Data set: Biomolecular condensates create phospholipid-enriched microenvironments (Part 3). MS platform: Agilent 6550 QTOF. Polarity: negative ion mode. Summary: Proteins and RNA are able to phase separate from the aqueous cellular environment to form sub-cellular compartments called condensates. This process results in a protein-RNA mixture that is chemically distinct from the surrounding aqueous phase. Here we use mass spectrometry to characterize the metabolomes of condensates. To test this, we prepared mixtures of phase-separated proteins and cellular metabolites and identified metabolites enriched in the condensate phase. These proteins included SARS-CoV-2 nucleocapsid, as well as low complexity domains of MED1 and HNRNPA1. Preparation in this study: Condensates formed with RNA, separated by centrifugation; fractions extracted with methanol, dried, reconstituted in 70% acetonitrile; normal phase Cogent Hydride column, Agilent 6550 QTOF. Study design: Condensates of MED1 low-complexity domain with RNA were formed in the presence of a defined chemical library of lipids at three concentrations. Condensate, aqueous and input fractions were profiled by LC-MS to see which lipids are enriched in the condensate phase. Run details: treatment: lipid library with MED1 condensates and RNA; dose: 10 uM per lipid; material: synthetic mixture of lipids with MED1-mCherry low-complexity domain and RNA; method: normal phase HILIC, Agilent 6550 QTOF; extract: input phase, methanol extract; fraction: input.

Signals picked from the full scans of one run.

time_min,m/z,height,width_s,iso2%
0.79,123.545,5.5e4,15,-
0.79,241.108,5.1e4,14,-
0.80,138.985,4.8e4,15,-
0.85,489.276,6.8e4,19,-
0.87,98.950,1.3e6,11,-
0.87,100.946,4.0e5,13,-
0.87,293.179,3.8e5,17,-
0.87,321.210,7.1e4,13,-
0.87,421.226,6.4e4,14,-
0.88,299.946,5.0e6,12,-
0.88,300.941,4.3e6,12,1
0.88,280.953,1.2e6,14,5
0.88,265.148,1.2e6,18,5
0.88,591.033,1.7e5,10,-
0.88,613.301,6.2e4,13,-
0.88,260.946,5.6e4,15,-
0.88,314.938,5.2e4,10,-
0.90,557.239,1.5e6,14,8
0.90,631.290,4.9e5,18,-
0.90,585.269,4.3e5,14,10
0.90,294.952,1.3e5,12,-
0.92,618.277,2.5e5,18,-
0.92,643.950,8.0e4,8,-
0.93,615.920,1.5e6,8,10
0.93,728.047,1.2e5,13,-
0.93,598.892,1.2e5,8,-
0.98,199.881,7.6e4,15,-
0.98,421.942,7.1e4,18,-
1.00,298.948,2.6e7,19,-
1.00,617.275,8.0e5,18,-
1.00,435.958,7.0e5,18,10
1.00,619.277,8.5e4,18,-
1.00,633.292,5.5e4,17,-
1.02,339.200,6.7e5,18,-
1.02,157.901,9.2e4,18,-
1.03,603.259,9.1e5,18,10
1.03,297.153,5.4e5,12,-
1.03,168.990,2.7e5,16,-
1.03,637.359,5.1e4,11,-
1.03,651.374,4.5e4,11,-
1.05,311.169,1.5e6,16,5
1.05,325.185,1.3e6,17,5
1.05,589.243,2.8e5,18,11
1.05,212.980,1.1e5,16,-
1.08,216.967,5.1e4,11,-
1.10,162.989,9.6e4,18,-
1.13,499.102,9.2e4,15,-
1.13,146.966,7.8e4,9,-
1.15,248.974,1.5e6,42,-
1.15,161.914,1.8e5,7,-
1.15,207.012,1.5e5,10,-
1.15,403.066,1.4e5,14,-
1.15,180.842,1.1e5,5,-
1.15,110.976,1.1e5,12,-
1.17,485.283,3.1e6,6,5
1.17,473.282,2.3e5,11,-
1.17,309.101,1.4e5,11,-
1.17,169.017,1.3e5,10,-
1.17,178.844,1.1e5,5,-
1.17,118.993,5.7e4,14,-
1.17,183.033,4.6e4,8,-
1.17,80.917,4.6e4,8,-
1.18,133.992,1.8e6,6,4
1.18,112.986,1.2e6,5,-
1.18,171.011,5.8e5,6,-
1.18,127.981,2.0e5,5,-
1.18,68.996,1.9e5,6,-
1.18,80.965,9.6e4,6,-
1.18,154.064,7.4e4,10,-
1.18,144.992,6.9e4,5,-
1.18,461.107,5.7e4,10,-
1.18,155.002,5.6e4,9,-
1.18,653.299,5.4e4,4,-
1.18,174.005,4.8e4,5,-
1.18,155.071,4.7e4,11,-
1.20,426.083,1.7e6,5,6
1.20,777.372,4.2e5,10,11
1.20,463.099,4.1e5,7,8
1.23,326.031,5.5e5,5,-
1.23,234.005,3.6e5,19,-
1.23,349.096,2.2e5,4,-
1.23,493.079,1.4e5,8,-
1.23,391.009,1.2e5,6,-
1.23,190.015,1.1e5,20,-
1.23,621.128,1.1e5,5,-
1.23,417.074,8.7e4,14,-
1.23,282.040,6.1e4,15,-
1.25,134.895,4.2e5,31,-
1.25,200.990,3.1e5,8,9
1.25,605.155,2.7e5,5,7
1.25,136.892,1.6e5,30,-
1.25,135.895,5.1e4,30,-
1.25,329.038,5.0e4,14,-
1.26,433.140,7.6e5,6,5
1.26,139.004,1.3e5,19,-
1.26,153.869,6.1e4,14,-
1.26,196.982,5.9e4,11,-
1.28,664.307,5.3e4,6,-
1.30,903.334,1.2e5,7,44
1.30,636.276,6.3e4,6,-
1.30,183.004,5.5e4,8,-
1.30,608.245,5.3e4,6,-
1.30,681.268,5.3e4,6,-
1.31,946.349,5.8e5,7,17
1.31,658.237,7.5e4,7,-
1.31,686.268,7.2e4,7,41
1.31,653.242,5.6e4,6,-
1.31,625.215,5.3e4,6,-
1.33,919.330,1.0e6,7,46
1.33,801.984,7.7e5,5,12
1.33,522.321,5.0e4,6,-
1.35,671.267,3.5e5,8,38
1.35,774.964,2.4e5,8,44
1.35,698.286,2.3e5,6,9
1.35,495.302,7.9e4,7,33
1.36,57.975,7.4e4,9,-
1.38,388.156,2.4e6,5,4
1.38,451.151,5.1e5,5,-
1.38,835.294,1.4e5,6,44
1.38,233.155,1.2e5,12,-
1.38,447.137,6.8e4,5,-
1.38,402.135,4.7e4,6,-
1.40,404.150,2.9e5,6,-
1.40,257.132,8.7e4,5,-
1.40,239.129,6.4e4,19,-
1.40,221.155,5.9e4,4,-
1.40,337.142,5.1e4,4,-
1.40,334.001,5.0e4,7,-
1.40,297.158,4.7e4,12,-
1.41,519.251,1.2e5,6,37
1.41,284.087,7.5e4,6,-
1.41,453.235,5.9e4,6,-
1.43,283.265,9.5e5,4,-
1.43,443.200,4.5e5,7,33
1.43,283.080,2.8e5,6,-
1.43,319.240,2.8e5,4,-
1.43,281.249,2.5e5,5,-
1.43,393.277,2.5e5,7,35
1.43,269.064,2.2e5,6,41
1.43,390.239,1.9e5,6,-
1.43,426.216,1.4e5,7,40
1.43,561.488,1.3e5,4,-
1.43,519.180,1.2e5,8,39
1.43,317.224,9.9e4,4,-
1.43,321.238,9.2e4,4,-
1.43,285.061,6.1e4,10,-
1.45,410.222,5.5e6,7,32
1.45,255.234,1.5e6,4,-
1.45,437.241,1.3e6,7,4
1.45,61.988,1.2e6,10,-
1.45,299.075,9.0e4,9,-
1.45,279.233,8.4e4,4,-
1.46,372.304,6.9e5,8,33
1.46,227.202,3.5e5,4,-
1.46,242.176,1.8e5,7,-
1.46,353.065,1.5e5,6,44
1.46,154.015,7.9e4,8,-
1.46,278.153,5.5e4,7,-
1.46,165.979,5.3e4,9,-
1.46,781.283,4.6e4,7,45
1.48,404.293,1.5e5,13,34
1.48,655.201,1.3e5,6,48
1.48,458.239,1.1e5,4,-
1.48,333.220,9.8e4,4,-
1.48,335.232,8.9e4,3,-
1.48,300.085,5.8e4,8,-
1.48,297.243,5.4e4,4,-
1.48,595.183,5.1e4,7,-
1.48,305.188,4.8e4,5,-
1.48,341.160,4.6e4,10,-
1.50,293.177,3.9e5,5,-
1.50,329.153,1.5e5,5,-
1.50,448.174,6.7e4,7,21
1.50,463.218,5.3e4,5,-
1.51,421.147,1.6e6,6,33
1.51,269.140,2.9e5,5,-
1.51,309.171,2.7e5,5,-
1.51,388.298,1.8e5,6,34
1.51,345.147,1.1e5,5,-
1.51,121.030,1.1e5,6,-
1.51,353.198,7.5e4,6,-
1.51,553.133,5.0e4,6,-
1.53,253.145,1.7e5,6,-
1.53,561.159,1.2e5,7,41
1.53,289.121,1.1e5,6,-
1.53,173.118,9.3e4,4,-
1.53,209.155,6.4e4,6,-
1.55,413.095,1.3e6,6,10
1.55,352.213,1.7e5,4,-
1.55,601.192,1.6e5,6,42
1.55,465.170,1.6e5,6,40
1.55,437.138,1.4e5,11,36
1.55,673.193,1.3e5,6,44
1.55,397.100,9.1e4,6,-
1.55,390.186,7.7e4,3,-
1.55,420.288,6.9e4,10,-
1.56,153.005,8.3e5,5,-
1.56,190.979,2.6e5,5,-
1.56,471.136,1.2e5,11,14
1.56,307.095,8.7e4,8,-
1.56,155.002,8.0e4,8,-
1.56,406.305,7.9e4,5,34
1.58,188.981,6.0e5,4,-
1.58,389.163,8.8e4,5,-
1.58,322.967,5.8e4,6,-
1.58,320.952,4.8e4,5,-
1.60,619.183,3.5e5,6,48
1.60,605.156,1.4e5,15,9
1.60,323.091,1.3e5,8,39
1.60,755.203,1.3e5,5,57
1.60,183.067,1.3e5,7,-
1.60,259.082,1.0e5,9,-
1.60,307.028,8.8e4,5,-
1.60,621.129,6.2e4,15,-
1.60,244.975,5.9e4,5,-
1.60,255.086,5.8e4,12,-
1.61,565.191,1.6e5,6,46
1.61,365.137,1.3e5,6,-
1.61,453.133,5.8e4,10,-
1.61,367.136,5.1e4,7,-
1.61,287.113,5.0e4,34,-
1.61,646.201,4.9e4,6,-
1.61,451.109,4.8e4,5,-
1.63,186.967,3.2e6,6,40
1.63,34.968,8.3e5,8,-
1.63,59.013,4.4e5,6,-
1.63,36.965,3.6e5,17,-
1.63,211.011,2.7e5,5,-
1.63,241.108,1.1e5,7,-
1.63,190.960,9.9e4,5,-
1.63,383.084,9.2e4,7,-
1.63,449.107,9.1e4,6,-
1.63,273.096,7.7e4,31,-
1.63,381.133,6.3e4,7,-
1.63,315.108,5.6e4,20,-
1.63,273.132,5.2e4,32,-
1.63,321.109,5.1e4,6,-
1.63,303.108,4.8e4,8,-
1.65,377.087,5.3e5,5,43
1.65,435.128,1.4e5,5,-
1.65,611.407,1.0e5,4,-
1.65,245.067,8.5e4,10,-
1.65,218.992,6.4e4,4,-
1.65,337.106,5.6e4,6,-
1.66,338.963,2.6e6,4,46
1.66,288.014,4.9e5,5,-
1.66,214.989,4.3e5,4,-
1.66,274.983,2.8e5,5,-
1.66,547.180,2.4e5,4,-
1.66,290.011,2.1e5,5,-
1.66,342.956,1.6e5,4,-
1.66,216.986,1.5e5,4,-
1.66,276.982,1.2e5,4,-
1.66,365.982,1.1e5,5,-
1.66,549.178,1.1e5,4,-
1.66,336.947,8.6e4,4,-
1.66,431.096,7.0e4,5,-
1.68,411.159,3.9e5,3,-
1.68,641.099,3.8e5,4,-
1.68,396.020,1.8e5,3,-
1.68,289.128,7.6e4,26,-
1.68,343.137,7.5e4,11,-
1.68,311.026,6.6e4,9,-
1.70,170.083,2.4e5,4,-
1.70,301.034,2.1e5,4,-
1.70,304.009,1.6e5,3,-
1.73,291.086,2.4e7,46,3
1.73,313.066,1.6e5,49,-
1.73,433.077,1.5e5,6,-
1.73,305.099,1.1e5,35,-
1.73,247.092,1.0e5,31,-
1.73,273.072,8.5e4,16,-
1.73,721.502,7.1e4,13,-
1.73,435.074,7.0e4,7,-
1.73,215.066,5.7e4,50,-
1.73,246.004,5.3e4,15,-
1.73,287.030,5.2e4,5,-
1.73,319.101,5.0e4,5,-
1.73,233.077,4.8e4,51,-
1.75,203.057,5.9e4,27,-
1.81,571.165,1.4e5,6,-
1.81,290.100,5.9e4,35,-
1.81,863.256,5.5e4,5,-
1.83,198.955,5.1e4,14,-
1.86,330.919,2.1e5,12,43
1.86,231.087,1.4e5,26,-
1.86,258.921,1.1e5,13,-
1.86,329.922,4.7e4,10,-
1.88,312.909,2.1e5,14,46
1.88,311.912,4.9e4,13,-
1.88,288.909,4.7e4,22,-
1.89,336.899,9.0e4,9,-
1.89,286.912,8.7e4,22,-
1.89,121.030,5.8e4,14,-
1.91,210.932,7.8e5,19,-
1.91,165.020,2.9e5,13,-
1.91,172.958,9.5e4,20,-
1.91,212.930,5.4e4,20,-
1.93,208.935,1.9e6,19,-
1.93,209.935,1.9e5,20,-
1.93,211.932,7.2e4,20,-
1.96,138.020,1.1e5,23,-
1.96,233.155,8.3e4,31,-
1.96,130.957,7.6e4,22,-
1.96,417.072,6.7e4,28,-
1.96,143.072,6.6e4,23,-
1.96,351.050,6.3e4,22,-
1.96,215.092,6.3e4,33,-
1.96,187.062,5.9e4,27,-
1.96,282.042,5.1e4,35,-
1.96,369.059,4.8e4,24,-
1.98,326.031,3.6e5,22,-
1.98,245.103,2.3e5,25,-
1.98,182.023,2.0e5,13,-
1.98,345.149,6.0e4,50,-
1.99,154.966,1.9e5,15,-
1.99,184.020,7.4e4,13,-
2.01,344.998,7.9e4,54,-
2.04,431.220,5.4e4,49,-
2.06,173.048,8.8e4,36,-
2.06,344.163,5.8e4,63,-
2.06,159.031,5.7e4,18,-
2.06,278.153,5.1e4,38,-
2.08,273.059,2.2e5,17,39
2.11,242.176,1.3e5,38,-
2.12,343.995,5.4e5,53,-
2.14,691.397,7.5e4,46,-
2.14,168.983,4.6e4,26,-
2.16,315.042,1.8e5,47,-
2.16,137.998,1.7e5,15,-
2.37,388.189,7.2e4,35,-
2.37,352.213,6.1e4,33,-
2.37,242.044,4.9e4,17,-
2.39,602.419,5.5e4,6,-
2.41,574.387,1.0e5,6,38
2.49,384.021,7.2e5,5,49
2.49,388.015,5.4e4,6,-
2.51,127.017,2.5e5,21,38
2.52,277.192,7.1e4,5,-
2.54,276.137,1.2e5,6,33
2.56,36.965,1.9e5,28,-
2.56,260.142,6.4e4,4,-
2.57,34.968,3.9e5,28,-
2.57,311.153,3.8e5,4,-
2.69,184.008,7.2e4,10,-
2.69,154.019,4.6e4,12,-
2.70,498.170,1.1e5,13,-
2.72,152.003,6.4e4,11,-
2.74,92.928,2.1e5,14,-
2.74,94.925,1.5e5,65,-
2.74,80.965,8.3e4,27,-
2.77,447.135,4.2e5,11,-
2.77,315.042,2.6e5,9,-
2.77,449.149,1.5e5,10,-
2.77,95.976,6.8e4,10,-
2.77,287.087,5.2e4,9,-
2.79,184.996,5.1e6,9,8
2.79,343.995,8.9e5,12,3
2.79,497.167,4.0e5,13,-
2.79,133.087,4.0e5,11,-
2.79,166.985,2.7e5,11,-
2.79,721.502,2.3e5,9,-
2.79,335.048,2.2e5,10,-
2.79,121.033,2.0e5,9,-
2.79,226.049,1.8e5,7,-
2.79,91.040,1.7e5,11,-
2.79,571.288,1.3e5,8,-
2.79,571.165,1.3e5,11,21
2.79,105.002,9.9e4,8,-
2.79,182.980,9.3e4,10,-
2.79,192.052,9.0e4,9,-
2.79,483.151,8.8e4,13,-
2.79,809.522,8.5e4,9,-
2.79,75.045,8.0e4,10,-
2.79,519.149,7.4e4,9,-
2.79,228.046,7.0e4,7,-
2.79,103.022,6.2e4,9,-
2.79,342.005,5.8e4,10,-
2.79,293.176,5.8e4,60,-
2.79,499.167,4.9e4,12,-
2.79,263.113,4.9e4,10,-
2.79,163.025,4.8e4,9,-
2.79,199.049,4.7e4,5,-
2.79,340.002,4.6e4,10,-
2.80,205.072,1.8e5,12,-
2.80,739.224,1.5e5,4,-
2.80,94.981,9.1e4,8,-
2.80,555.220,8.6e4,4,-
2.80,173.056,7.2e4,8,-
2.80,290.099,5.5e4,7,-
2.80,335.097,5.3e4,8,-
2.82,188.982,2.1e5,6,-
2.82,220.988,1.3e5,4,-
2.82,238.980,8.1e4,5,-
2.82,252.996,7.4e4,6,-
2.82,270.986,7.0e4,4,-
2.82,1013.592,5.9e4,6,-
2.82,202.998,5.0e4,5,-
2.82,302.993,4.9e4,5,-
2.84,248.081,3.9e5,8,-
